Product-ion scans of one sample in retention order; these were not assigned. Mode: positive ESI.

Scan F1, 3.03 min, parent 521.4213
[521.4230, 100]
[503.4005, 64]
[504.4149, 57]
[195.0367, 43]
[503.4285, 36]
[485.3941, 28]
[504.3264, 25]
[391.3796, 19]
[81.0687, 9]
[332.0327, 6]
[235.1712, 5]
[184.0773, 4]
[147.1152, 4]
[116.9728, 3]

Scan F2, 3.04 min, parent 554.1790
[371.1020, 100]
[355.0713, 91]
[223.0632, 32]
[266.9950, 28]
[281.0494, 18]
[297.0821, 16]
[207.0339, 10]
[341.0170, 7]

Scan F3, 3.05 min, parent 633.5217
[353.2060, 100]
[335.1907, 86]
[299.1416, 59]
[498.1458, 43]
[59.0689, 28]
[355.2195, 24]
[616.1685, 24]
[571.1857, 23]
[546.2764, 22]
[195.0346, 22]
[270.1964, 21]
[427.1407, 13]
[337.2076, 12]
[615.1884, 8]
[410.3032, 6]
[59.0625, 5]

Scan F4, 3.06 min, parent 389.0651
[195.0360, 100]
[116.9684, 38]
[371.0529, 17]
[389.0646, 8]
[134.9781, 5]

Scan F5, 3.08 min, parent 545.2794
[435.1766, 100]
[229.0061, 62]
[379.1104, 38]
[183.0407, 16]
[545.2752, 15]
[98.9846, 5]

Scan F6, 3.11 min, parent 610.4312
[610.4250, 100]
[417.3710, 65]
[151.0738, 47]
[416.2099, 25]
[417.3908, 23]
[557.3919, 17]
[415.2210, 15]
[355.0721, 10]
[355.0807, 10]
[281.0472, 9]
[575.4877, 8]
[557.3805, 5]
[217.0852, 5]
[267.0027, 5]
[482.3810, 5]
[168.0708, 3]
[97.1062, 2]
[355.0643, 2]

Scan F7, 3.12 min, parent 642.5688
[642.5627, 100]
[361.2328, 22]
[263.2416, 16]
[317.2790, 15]
[299.2631, 13]
[281.2552, 13]
[196.0397, 12]
[579.5159, 6]
[140.0863, 6]
[317.2679, 4]
[299.2528, 4]

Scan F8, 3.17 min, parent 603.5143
[603.5114, 100]
[323.2777, 21]
[259.0669, 5]
[543.2222, 4]
[585.2776, 3]
[483.2104, 3]
[585.5038, 3]
[219.1721, 3]
[166.0236, 2]
[585.4790, 2]
[545.2861, 2]
[543.3774, 2]
[385.1945, 2]
[543.2465, 2]
[384.1895, 2]
[439.2018, 2]
[321.2593, 2]
[195.0385, 1]
[481.2075, 1]
[541.2359, 1]
[220.1821, 1]
[585.4360, 1]
[562.4155, 1]
[525.2615, 1]
[543.3985, 1]
[467.1886, 1]
[259.0839, 1]
[401.2657, 1]

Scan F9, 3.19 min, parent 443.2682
[309.2098, 100]
[443.2695, 78]
[323.2250, 13]
[383.2445, 12]
[327.2207, 7]

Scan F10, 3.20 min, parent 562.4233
[217.0179, 100]
[562.4180, 38]
[218.0198, 36]
[368.2828, 8]
[367.2795, 5]
[502.2808, 4]

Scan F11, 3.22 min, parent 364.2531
[323.2271, 100]
[329.2966, 19]
[347.3087, 12]
[341.2323, 7]
[341.2501, 4]
[255.2663, 4]

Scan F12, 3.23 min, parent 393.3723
[352.3121, 100]
[149.0234, 76]
[217.0148, 24]
[351.3171, 16]
[376.2607, 16]
[306.9294, 7]
[167.0423, 5]
[97.0998, 4]
[195.0373, 4]
[83.0857, 4]
[310.1597, 4]

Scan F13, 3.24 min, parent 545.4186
[545.4172, 100]
[201.0435, 69]
[351.3096, 13]
[140.9871, 3]
[247.1726, 3]
[543.7128, 3]

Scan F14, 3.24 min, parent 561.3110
[217.0180, 100]
[561.3152, 20]
[367.2806, 12]
[501.2991, 6]
[501.2717, 5]

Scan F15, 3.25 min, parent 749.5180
[689.4932, 100]
[749.5185, 87]
[465.2505, 19]
[732.3972, 13]
[615.4653, 10]
[708.4805, 9]
[391.2047, 8]
[707.5195, 5]
[464.9722, 4]
[675.4586, 4]
[663.4664, 4]
[555.4373, 3]

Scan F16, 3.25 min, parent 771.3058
[427.0120, 100]
[711.2792, 49]
[771.3010, 45]
[679.2582, 39]
[711.3074, 15]
[425.6710, 11]
[753.2801, 11]
[445.0182, 9]
[487.0327, 6]
[487.0689, 4]
[324.9113, 4]

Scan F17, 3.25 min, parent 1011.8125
[1011.8107, 100]
[667.5175, 83]
[727.5397, 11]
[309.2122, 7]
[383.2464, 3]
[401.2571, 3]
[653.5032, 3]
[635.4945, 3]

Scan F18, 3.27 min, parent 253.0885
[195.0356, 100]
[116.9688, 78]
[59.0646, 40]
[253.0877, 9]
[134.9789, 6]
[114.9543, 5]
[152.9893, 3]
[88.9388, 3]

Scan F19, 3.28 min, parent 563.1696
[563.1714, 100]
[533.1614, 16]
[117.0125, 13]
[117.0172, 5]
[201.0466, 4]

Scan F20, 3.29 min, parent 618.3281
[618.3315, 100]
[517.2499, 36]

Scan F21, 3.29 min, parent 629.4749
[629.4763, 100]
[481.2887, 6]
[569.2699, 3]
[104.1066, 1]

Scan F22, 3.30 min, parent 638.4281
[638.4221, 100]
[582.2750, 35]
[59.0670, 11]
[578.3093, 11]
[526.2003, 10]
[582.2503, 8]
[518.2783, 8]
[232.9820, 7]
[59.0629, 3]
[518.2205, 3]

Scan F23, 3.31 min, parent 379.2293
[149.0233, 100]
[249.0820, 27]
[261.1540, 25]
[195.0356, 16]
[214.9534, 14]
[55.0599, 8]
[55.0565, 7]
[71.0891, 6]
[296.1600, 4]

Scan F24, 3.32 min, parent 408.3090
[250.1779, 100]
[408.3058, 80]
[195.0363, 47]
[214.1541, 31]
[221.1750, 31]
[266.1740, 25]
[362.3242, 14]
[150.0883, 13]
[307.2404, 13]
[81.0227, 9]
[116.9659, 8]
[248.1675, 6]
[220.1699, 5]

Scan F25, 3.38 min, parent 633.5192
[633.5263, 100]
[573.2023, 32]
[353.2066, 25]
[335.1879, 24]
[592.4271, 24]
[556.1602, 23]
[513.2388, 8]
[59.0635, 5]

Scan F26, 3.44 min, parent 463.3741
[463.3700, 100]
[445.3690, 86]
[195.0325, 45]
[177.0943, 14]
[179.0718, 9]
[223.1902, 5]

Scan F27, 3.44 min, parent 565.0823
[371.0545, 100]
[195.0355, 29]
[329.0071, 16]
[565.0862, 7]
[310.9968, 5]
[116.9676, 5]
[268.9465, 3]

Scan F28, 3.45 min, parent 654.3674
[637.3380, 100]
[637.3027, 20]
[581.2738, 17]
[353.1839, 9]
[581.2431, 7]
[654.3589, 7]
[297.1238, 6]
[165.0342, 4]
[637.3930, 3]

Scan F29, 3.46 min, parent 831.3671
[831.3702, 100]
[619.0092, 48]
[813.0561, 30]
[618.0029, 29]
[195.0349, 22]
[637.3488, 13]
[813.0219, 9]
[441.9930, 6]
[813.1880, 6]
[637.0369, 5]
[619.0370, 5]
[442.9951, 5]
[637.3246, 3]
[637.3624, 3]
[619.0594, 3]
[576.9641, 3]
[116.9760, 2]

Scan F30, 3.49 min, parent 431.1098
[237.0835, 100]
[195.0370, 62]
[116.9673, 19]
[431.1069, 13]
[152.9844, 5]
[134.9797, 4]

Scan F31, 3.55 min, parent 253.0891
[195.0360, 100]
[116.9687, 75]
[59.0642, 51]
[253.0895, 12]
[134.9788, 6]
[88.9383, 3]
[114.9527, 3]

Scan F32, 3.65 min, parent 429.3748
[371.0532, 100]
[165.0906, 81]
[429.3756, 68]
[235.0656, 51]
[368.9920, 43]
[195.0355, 41]
[329.0073, 34]
[205.1235, 29]
[193.0222, 23]
[310.9970, 20]
[353.0415, 18]
[157.0085, 9]
[116.9670, 9]
[235.0891, 9]
[217.0103, 8]
[156.9964, 8]
[134.9806, 7]
[59.0657, 6]
[177.1065, 5]
[137.0939, 4]
[114.9504, 4]

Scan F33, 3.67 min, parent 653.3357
[597.2177, 100]
[541.1555, 55]
[369.1759, 11]
[485.1028, 10]
[353.0019, 8]
[409.0574, 7]
[329.0946, 6]
[548.9983, 6]
[311.0973, 5]
[621.2844, 4]
[369.1934, 4]
[273.0301, 4]

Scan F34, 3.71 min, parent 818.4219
[818.4255, 100]
[405.9501, 7]
[59.0641, 3]

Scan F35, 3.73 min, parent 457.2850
[401.2268, 100]
[457.2839, 92]
[396.9875, 18]
[314.9838, 16]
[289.0965, 15]
[298.9507, 10]
[345.1632, 9]
[345.1491, 7]
[323.2194, 5]

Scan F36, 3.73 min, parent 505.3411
[59.0623, 100]
[195.0336, 12]

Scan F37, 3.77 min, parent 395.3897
[201.0439, 100]
[294.0035, 33]
[140.9863, 21]
[377.3767, 17]
[195.0399, 11]
[98.9401, 11]
[146.8739, 9]
[233.9893, 9]
[232.9787, 9]
[197.1264, 8]
[232.9484, 5]
[125.1345, 5]
[165.1605, 5]
[200.0475, 5]
[150.0278, 5]
[317.0419, 4]
[292.9992, 4]
[121.1050, 4]
[255.2628, 4]

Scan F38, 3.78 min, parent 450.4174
[347.3167, 100]
[450.4210, 80]
[256.1669, 28]
[433.3863, 25]
[151.0937, 14]
[151.1070, 5]
[433.4099, 5]
[89.0565, 4]
[285.2722, 4]
[59.0623, 3]

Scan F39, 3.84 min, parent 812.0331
[618.0041, 100]
[812.0338, 31]
[441.9835, 13]
[531.8979, 6]
[515.9016, 6]
[355.8796, 4]
[575.9521, 4]

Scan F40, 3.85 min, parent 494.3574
[322.3453, 100]
[340.3704, 48]
[420.3205, 26]
[195.0373, 17]

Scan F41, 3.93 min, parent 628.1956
[371.1017, 100]
[355.0699, 92]
[628.1961, 53]
[445.1184, 26]
[223.0642, 24]
[266.9994, 24]
[341.0180, 20]
[281.0509, 19]
[429.0895, 12]
[297.0818, 11]
[207.0312, 8]
[593.1583, 4]
[241.0750, 4]
[73.0498, 4]

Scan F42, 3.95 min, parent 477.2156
[435.1669, 100]
[229.0028, 65]
[183.0399, 32]
[417.0081, 24]
[379.1064, 20]
[165.0288, 11]
[270.9158, 10]
[117.0125, 8]
[165.0337, 4]

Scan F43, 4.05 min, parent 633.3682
[195.0350, 100]
[498.1454, 16]

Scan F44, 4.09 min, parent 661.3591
[195.0346, 100]
[661.3520, 87]
[116.9679, 19]
[601.4619, 4]

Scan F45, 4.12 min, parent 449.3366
[431.0253, 100]
[388.9811, 63]
[59.0644, 48]
[255.0005, 46]
[244.8258, 38]
[116.9692, 26]
[59.0820, 15]
[170.9086, 13]
[84.0900, 4]

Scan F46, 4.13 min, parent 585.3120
[195.0359, 100]
[116.9697, 9]
[391.0726, 7]
[524.9733, 4]
[524.9991, 4]
[196.0370, 3]

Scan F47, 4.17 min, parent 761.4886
[761.4858, 100]
[219.1748, 97]
[701.3904, 17]
[567.4039, 14]
[184.0729, 8]
[744.4488, 5]
[701.2338, 5]

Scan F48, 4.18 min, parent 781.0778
[587.0521, 100]
[781.0824, 58]
[544.9867, 10]
[484.9535, 7]

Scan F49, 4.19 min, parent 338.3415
[338.3416, 100]
[195.0378, 44]
[236.9668, 30]
[256.2598, 22]
[296.1950, 13]
[280.0936, 13]
[116.9666, 10]
[303.2367, 10]
[101.0625, 10]
[256.2762, 9]
[137.1317, 5]
[126.0893, 4]
[83.0871, 4]

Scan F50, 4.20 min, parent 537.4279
[477.3190, 100]
[417.1650, 67]
[195.0359, 64]
[59.0654, 26]
[238.9982, 10]

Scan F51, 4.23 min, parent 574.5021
[437.4380, 100]
[557.4706, 88]
[255.2300, 35]
[465.4339, 33]
[539.4666, 31]
[419.4239, 31]
[557.4485, 27]
[195.0358, 24]
[401.4168, 23]
[521.4340, 19]
[539.4299, 13]
[196.0424, 12]
[277.2184, 11]
[269.2476, 8]
[227.1311, 8]
[153.1312, 7]
[195.1685, 5]
[528.4716, 4]

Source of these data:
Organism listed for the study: Homo sapiens/Rattus norvegicus
This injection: method: QTOF positive mode
Study: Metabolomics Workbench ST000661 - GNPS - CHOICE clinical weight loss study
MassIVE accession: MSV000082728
